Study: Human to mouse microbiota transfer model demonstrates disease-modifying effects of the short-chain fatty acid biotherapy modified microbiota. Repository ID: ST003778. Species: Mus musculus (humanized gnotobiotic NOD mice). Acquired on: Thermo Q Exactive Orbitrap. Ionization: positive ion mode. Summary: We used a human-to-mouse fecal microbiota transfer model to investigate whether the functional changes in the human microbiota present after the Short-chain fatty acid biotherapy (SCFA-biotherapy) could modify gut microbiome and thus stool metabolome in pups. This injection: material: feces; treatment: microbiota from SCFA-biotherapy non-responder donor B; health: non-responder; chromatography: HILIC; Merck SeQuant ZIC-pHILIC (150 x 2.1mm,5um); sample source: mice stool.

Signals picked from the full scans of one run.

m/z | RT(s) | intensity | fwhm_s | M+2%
426.1757 | 462 | 1.4e6 | 8 | -
297.1582 | 462 | 1.3e6 | 5 | -
394.1504 | 462 | 1.3e6 | 11 | -
383.1830 | 462 | 1.2e6 | 13 | -
253.1804 | 462 | 1.2e6 | 5 | -
299.1731 | 462 | 1.1e6 | 7 | -
308.1728 | 463 | 5.4e6 | 11 | -
296.1129 | 463 | 5.0e6 | 64 | -
283.1084 | 463 | 4.5e6 | 7 | -
216.1236 | 463 | 3.9e6 | 18 | -
197.0928 | 463 | 3.4e6 | 13 | -
258.1228 | 463 | 1.4e6 | 6 | -
200.1289 | 463 | 1.4e6 | 9 | -
101.0599 | 463 | 1.1e6 | 7 | -
658.1983 | 464 | 3.8e6 | 16 | -
398.1441 | 464 | 3.2e6 | 122 | -
415.1284 | 464 | 2.4e6 | 7 | -
345.1116 | 464 | 1.8e6 | 16 | -
355.2633 | 464 | 1.2e6 | 13 | -
298.1277 | 465 | 3.7e6 | 39 | -
142.0979 | 465 | 3.6e6 | 10 | -
248.1497 | 465 | 3.4e6 | 21 | -
174.1494 | 465 | 2.8e6 | 13 | -
373.2739 | 465 | 2.7e6 | 9 | -
230.1395 | 465 | 2.5e6 | 19 | -
290.1030 | 465 | 2.4e6 | 18 | -
295.0797 | 465 | 2.3e6 | 11 | -
264.1087 | 465 | 1.9e6 | 13 | -
330.1542 | 465 | 1.7e6 | 22 | -
385.2132 | 465 | 1.4e6 | 12 | -
318.1175 | 465 | 1.0e6 | 6 | -
152.0710 | 466 | 4.0e6 | 14 | -
98.0602 | 466 | 2.8e6 | 12 | -
162.0765 | 466 | 2.4e6 | 13 | -
339.1070 | 466 | 2.0e6 | 10 | -
278.1022 | 466 | 1.8e6 | 34 | -
412.1609 | 466 | 1.7e6 | 28 | -
381.1664 | 466 | 1.6e6 | 34 | -
276.0902 | 466 | 1.4e6 | 14 | -
224.1129 | 466 | 1.2e6 | 9 | -
207.0867 | 466 | 1.1e6 | 11 | -
195.1135 | 466 | 1.1e6 | 6 | -
255.1342 | 467 | 3.8e6 | 24 | -
359.1817 | 467 | 1.3e6 | 56 | -
149.0714 | 467 | 1.2e6 | 5 | -
226.1300 | 467 | 1.1e6 | 11 | -
181.0980 | 467 | 1.0e6 | 11 | -
348.1658 | 467 | 1.0e6 | 12 | -
255.0867 | 468 | 2.5e6 | 25 | -
234.1530 | 468 | 1.9e6 | 17 | -
366.1775 | 468 | 1.7e6 | 11 | -
99.0443 | 468 | 1.3e6 | 5 | -
368.1486 | 468 | 1.2e6 | 8 | -
344.1705 | 468 | 1.1e6 | 14 | -
195.0659 | 468 | 1.1e6 | 21 | -
179.0709 | 468 | 1.1e6 | 15 | -
311.1607 | 469 | 4.8e6 | 20 | -
365.1445 | 469 | 1.8e6 | 17 | -
406.1708 | 469 | 1.6e6 | 15 | -
405.1658 | 469 | 1.6e6 | 17 | -
282.1459 | 469 | 1.4e6 | 17 | -
383.2185 | 469 | 1.5e6 | 5 | -
311.0744 | 469 | 1.2e6 | 61 | -
140.0822 | 470 | 3.8e6 | 12 | -
147.0767 | 470 | 2.1e6 | 17 | -
432.1509 | 470 | 1.6e6 | 29 | -
174.0766 | 470 | 1.1e6 | 16 | -
316.1903 | 471 | 3.6e6 | 15 | -
346.1502 | 471 | 2.1e6 | 24 | -
124.0283 | 471 | 1.8e6 | 15 | -
437.1934 | 471 | 1.5e6 | 10 | -
206.0930 | 472 | 5.4e6 | 12 | -
294.1324 | 472 | 3.8e6 | 16 | -
234.0879 | 472 | 2.4e6 | 15 | -
315.1553 | 472 | 1.9e6 | 33 | -
628.1874 | 472 | 1.7e6 | 33 | -
324.1079 | 472 | 1.6e6 | 44 | -
493.1416 | 472 | 1.6e6 | 13 | -
268.1544 | 472 | 1.1e6 | 15 | -
213.0767 | 472 | 1.0e6 | 25 | -
266.1024 | 473 | 3.9e6 | 33 | -
333.1567 | 473 | 3.0e6 | 17 | -
369.1775 | 473 | 1.3e6 | 19 | -
196.0612 | 473 | 1.2e6 | 13 | -
241.1284 | 473 | 1.0e6 | 15 | -
239.1030 | 474 | 2.6e6 | 18 | -
301.0867 | 474 | 1.7e6 | 24 | -
340.1986 | 474 | 1.6e6 | 17 | -
124.0473 | 474 | 1.5e6 | 16 | -
207.0659 | 474 | 1.3e6 | 30 | -
354.1181 | 474 | 1.2e6 | 27 | -
414.1400 | 475 | 2.5e6 | 52 | -
180.1022 | 475 | 1.5e6 | 12 | -
329.1711 | 475 | 1.1e6 | 13 | -
198.0879 | 476 | 4.8e6 | 14 | -
238.1441 | 476 | 2.7e6 | 16 | -
260.0923 | 476 | 2.6e6 | 18 | -
166.0867 | 476 | 2.6e6 | 24 | -
237.0983 | 476 | 1.8e6 | 15 | -
190.0869 | 476 | 1.7e6 | 12 | -
124.0302 | 476 | 1.7e6 | 14 | -
173.0926 | 476 | 1.7e6 | 12 | -
210.0877 | 476 | 1.5e6 | 14 | -
374.1445 | 476 | 1.4e6 | 24 | -
269.1618 | 477 | 5.1e6 | 26 | -
120.0559 | 477 | 2.2e6 | 12 | -
452.1657 | 477 | 2.1e6 | 16 | -
234.0435 | 477 | 1.3e6 | 9 | -
205.0979 | 477 | 1.3e6 | 19 | -
190.1443 | 478 | 3.3e6 | 31 | -
233.1026 | 478 | 2.9e6 | 28 | -
214.0713 | 478 | 2.2e6 | 33 | -
235.0604 | 478 | 1.7e6 | 22 | -
320.1252 | 478 | 1.6e6 | 11 | -
220.1085 | 478 | 1.4e6 | 33 | -
267.0978 | 478 | 1.3e6 | 24 | -
318.1172 | 478 | 1.3e6 | 13 | -
268.1297 | 478 | 1.1e6 | 10 | -
497.1785 | 478 | 1.1e6 | 16 | -
272.0640 | 478 | 1.0e6 | 13 | -
134.0814 | 479 | 3.3e6 | 10 | -
556.1554 | 479 | 2.5e6 | 19 | -
223.0606 | 479 | 1.7e6 | 14 | -
130.0865 | 479 | 1.0e6 | 30 | -
124.0540 | 480 | 3.3e6 | 14 | -
227.0927 | 480 | 1.4e6 | 64 | -
183.0770 | 480 | 1.2e6 | 20 | -
285.0957 | 480 | 1.0e6 | 17 | -
290.1720 | 481 | 3.7e6 | 35 | -
210.0766 | 481 | 3.2e6 | 32 | -
331.1985 | 481 | 3.0e6 | 34 | -
228.1076 | 481 | 2.5e6 | 43 | -
343.1519 | 481 | 1.4e6 | 10 | -
484.1219 | 481 | 1.3e6 | 11 | -
335.1361 | 481 | 1.2e6 | 17 | -
543.3877 | 481 | 1.0e6 | 12 | -
265.1181 | 482 | 4.2e6 | 29 | -
268.1043 | 482 | 3.6e6 | 14 | -
189.0876 | 482 | 1.5e6 | 11 | -
282.1094 | 482 | 1.3e6 | 23 | -
365.1366 | 482 | 1.0e6 | 6 | -
224.0593 | 483 | 5.0e6 | 21 | -
228.1235 | 483 | 3.8e6 | 43 | -
318.1554 | 483 | 3.5e6 | 15 | -
418.1612 | 483 | 3.4e6 | 15 | -
245.1030 | 483 | 2.5e6 | 24 | -
211.1191 | 483 | 1.8e6 | 12 | -
334.1294 | 483 | 1.2e6 | 37 | -
349.1401 | 483 | 1.2e6 | 31 | -
118.0653 | 483 | 1.2e6 | 20 | -
329.1702 | 483 | 1.0e6 | 15 | -
344.1698 | 483 | 1.0e6 | 9 | -
202.1080 | 484 | 4.4e6 | 74 | -
271.0607 | 484 | 4.2e6 | 35 | -
111.0440 | 484 | 3.4e6 | 16 | -
318.0975 | 484 | 3.1e6 | 16 | -
194.1181 | 484 | 2.3e6 | 24 | -
217.0714 | 484 | 1.7e6 | 43 | -
132.0445 | 484 | 1.0e6 | 12 | -
223.1083 | 485 | 4.4e6 | 32 | -
286.1764 | 485 | 2.3e6 | 43 | -
306.1560 | 485 | 2.1e6 | 16 | -
169.0764 | 485 | 1.5e6 | 14 | -
492.7966 | 485 | 1.2e6 | 16 | -
405.1059 | 485 | 1.2e6 | 8 | -
394.1977 | 485 | 1.2e6 | 33 | -
320.1825 | 486 | 2.8e6 | 29 | -
220.1373 | 486 | 2.5e6 | 44 | -
213.1075 | 486 | 2.0e6 | 41 | -
236.1285 | 486 | 1.5e6 | 54 | -
372.1650 | 486 | 1.3e6 | 15 | -
364.1600 | 486 | 1.1e6 | 36 | -
128.0495 | 487 | 2.8e6 | 14 | -
192.0846 | 487 | 2.6e6 | 15 | -
380.1817 | 487 | 2.0e6 | 19 | -
261.1645 | 487 | 1.6e6 | 48 | -
316.1524 | 487 | 1.5e6 | 37 | -
164.1074 | 487 | 1.4e6 | 16 | -
415.2192 | 487 | 1.3e6 | 32 | -
257.1016 | 487 | 1.0e6 | 46 | -
239.1394 | 488 | 5.4e6 | 19 | -
240.0869 | 488 | 3.4e6 | 53 | -
150.0917 | 488 | 3.2e6 | 17 | -
228.1347 | 489 | 3.7e6 | 15 | -
190.1272 | 489 | 3.0e6 | 47 | -
440.1449 | 489 | 1.2e6 | 11 | -
313.1393 | 489 | 5.2e6 | 39 | -
377.1710 | 489 | 3.8e6 | 15 | -
156.0852 | 489 | 1.5e6 | 25 | -
302.1370 | 489 | 1.3e6 | 42 | -
137.0712 | 489 | 1.3e6 | 25 | -
221.0956 | 490 | 4.1e6 | 36 | -
259.0751 | 490 | 1.6e6 | 16 | -
261.1450 | 490 | 1.6e6 | 56 | -
304.1662 | 490 | 1.3e6 | 7 | -
201.1240 | 490 | 1.2e6 | 67 | -
318.1181 | 490 | 1.1e6 | 46 | -
377.1455 | 491 | 3.0e6 | 17 | -
168.0660 | 491 | 2.4e6 | 17 | -
187.1084 | 491 | 1.7e6 | 22 | -
